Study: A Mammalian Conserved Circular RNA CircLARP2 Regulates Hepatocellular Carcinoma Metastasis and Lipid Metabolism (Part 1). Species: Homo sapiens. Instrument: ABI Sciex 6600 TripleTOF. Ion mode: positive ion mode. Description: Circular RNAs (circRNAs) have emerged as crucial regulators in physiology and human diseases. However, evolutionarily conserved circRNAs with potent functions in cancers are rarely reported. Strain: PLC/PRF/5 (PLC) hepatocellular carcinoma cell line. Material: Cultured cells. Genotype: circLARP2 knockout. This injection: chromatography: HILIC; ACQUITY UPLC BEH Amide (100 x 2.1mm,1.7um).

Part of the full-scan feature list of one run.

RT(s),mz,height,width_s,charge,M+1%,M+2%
49,268.1033,1.2e7,4,-,-,-
49,210.1331,2.2e6,5,-,-,-
49,256.8201,1.7e6,3,-,-,-
49,298.0960,5.6e6,5,-,-,-
50,226.0444,2.7e7,4,1,11,-
50,216.9221,1.5e7,3,-,-,-
50,218.9191,5.0e6,3,-,-,-
50,230.1243,2.0e6,7,-,-,-
50,264.0812,1.9e6,4,-,-,-
50,242.0992,1.8e6,6,-,-,-
50,285.1050,1.8e6,4,-,-,-
51,249.0604,1.5e7,5,-,-,-
51,221.0180,1.4e7,4,-,-,-
51,348.0787,8.6e6,4,-,-,-
51,206.0395,7.0e6,5,-,-,-
51,294.9381,3.7e6,4,-,-,-
51,223.1411,3.7e6,4,-,-,-
51,362.0188,3.2e6,3,-,-,-
51,232.8960,3.1e6,4,-,-,-
51,362.9251,2.9e6,4,-,-,-
51,232.1150,2.8e6,4,-,-,-
51,378.8993,2.4e6,3,-,-,-
51,300.0035,1.9e6,4,-,-,-
51,310.9120,1.8e6,3,-,-,-
51,537.1938,1.8e6,3,-,-,-
51,385.0348,1.7e6,4,-,-,-
51,261.1302,1.6e6,3,-,-,-
52,232.1537,1.9e7,6,1,13,-
52,265.1111,1.4e7,6,1,14,-
52,242.9249,1.2e7,5,-,-,-
52,212.1177,1.1e7,4,1,13,-
52,312.0397,1.0e7,4,-,-,-
52,205.0967,9.5e6,6,1,16,-
52,246.1694,9.1e6,6,1,11,-
52,226.0235,7.5e6,4,1,17,-
52,316.2110,4.4e6,4,-,-,-
52,346.0242,4.3e6,3,-,-,-
52,242.0184,3.9e6,4,-,-,-
52,328.0137,3.5e6,5,-,-,-
52,364.0526,2.5e6,4,-,-,-
